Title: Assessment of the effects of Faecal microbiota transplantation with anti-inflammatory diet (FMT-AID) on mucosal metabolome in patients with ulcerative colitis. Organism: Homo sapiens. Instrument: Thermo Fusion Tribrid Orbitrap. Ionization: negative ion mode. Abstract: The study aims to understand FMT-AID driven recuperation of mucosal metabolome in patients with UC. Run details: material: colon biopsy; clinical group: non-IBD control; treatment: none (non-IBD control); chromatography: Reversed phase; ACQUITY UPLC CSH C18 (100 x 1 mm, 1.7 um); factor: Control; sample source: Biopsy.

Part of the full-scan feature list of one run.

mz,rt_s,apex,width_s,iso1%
386.8173,80,2.5e4,19,-
358.9489,81,2.5e5,26,-
341.0055,81,2.2e5,39,-
319.8124,81,1.8e5,34,-
223.8319,81,1.8e5,35,-
294.9998,81,1.4e5,39,-
175.8399,81,1.2e5,32,-
321.8094,81,1.2e5,34,-
362.9762,81,9.4e4,7,-
252.9058,81,8.5e4,35,-
177.8370,81,4.0e4,32,-
226.8404,81,3.6e4,33,-
254.9031,81,2.8e4,16,-
225.8290,81,2.8e4,12,-
498.9421,81,2.7e4,12,-
221.8348,83,2.7e5,39,-
199.7991,83,1.2e5,39,-
173.8429,83,1.2e5,32,-
188.8664,83,1.2e5,27,-
164.8388,83,1.1e5,26,-
356.9910,83,8.9e4,26,-
445.8890,83,6.9e4,34,-
286.9807,83,6.5e4,7,-
348.9718,83,5.9e4,26,-
172.8449,83,4.7e4,9,-
608.1526,83,4.1e4,46,-
377.0599,83,4.1e4,9,-
525.0294,83,3.8e4,7,-
541.0360,83,3.7e4,16,-
178.8341,83,3.6e4,25,-
316.8547,83,3.6e4,21,-
436.9415,83,2.7e4,14,-
89.0271,83,2.6e4,14,-
427.0521,85,2.0e5,9,-
116.9515,85,1.2e5,37,-
266.9471,85,9.9e4,12,-
197.8167,85,8.8e4,35,-
335.0505,85,8.0e4,9,-
459.0690,85,7.9e4,28,-
224.8431,85,7.4e4,18,-
222.8426,85,7.3e4,51,-
419.8654,85,6.9e4,12,-
421.8624,85,6.1e4,12,-
170.8483,85,5.7e4,32,-
274.8878,85,5.5e4,21,-
264.9896,85,5.5e4,12,-
206.8706,85,4.3e4,23,-
397.0414,85,4.2e4,7,-
359.0493,85,4.1e4,7,-
346.1265,85,4.1e4,9,-
134.8971,85,4.1e4,11,-
216.9196,85,3.9e4,56,-
198.6362,85,3.8e4,12,-
196.9853,85,3.7e4,14,-
310.9949,85,3.7e4,21,-
208.8672,85,3.3e4,21,-
196.6271,85,3.3e4,18,-
385.8855,85,3.2e4,14,-
201.7967,85,3.2e4,32,-
146.9621,85,3.0e4,21,-
460.9649,85,2.9e4,19,-
224.9803,87,8.5e4,11,-
200.9333,87,8.1e4,27,-
328.9382,87,6.5e4,26,-
197.0323,87,6.5e4,14,-
337.0202,87,6.5e4,11,-
288.9504,87,6.0e4,28,-
136.9177,87,5.9e4,39,-
383.8884,87,4.6e4,19,-
362.9876,87,4.5e4,12,-
367.0672,87,4.0e4,9,-
382.0324,87,3.4e4,21,-
420.0094,87,3.3e4,18,-
399.9755,87,3.2e4,21,-
202.9980,87,3.2e4,7,-
336.0269,87,2.6e4,14,-
209.0669,87,2.5e4,39,-
216.8992,87,2.2e4,25,-
286.9715,88,9.3e4,16,-
268.9167,88,8.0e4,25,-
298.9640,88,4.3e4,37,-
318.9978,88,3.8e4,26,-
331.8303,88,3.0e4,9,-
362.8788,88,2.2e4,9,-
199.7939,88,2.2e4,26,-
182.9231,88,2.0e4,12,-
233.0085,90,1.7e5,9,-
180.9001,90,1.1e5,23,-
462.1034,90,6.4e4,37,-
172.0051,90,6.1e4,9,-
313.0453,90,5.0e4,44,-
254.1171,90,5.0e4,14,-
118.9485,90,4.3e4,42,-
348.9264,90,4.0e4,9,-
293.8565,90,3.7e4,12,-
228.9471,90,3.4e4,11,-
425.0824,90,2.9e4,21,-
168.0434,90,2.7e4,32,-
347.1586,90,2.7e4,19,-
369.0368,90,2.6e4,9,-
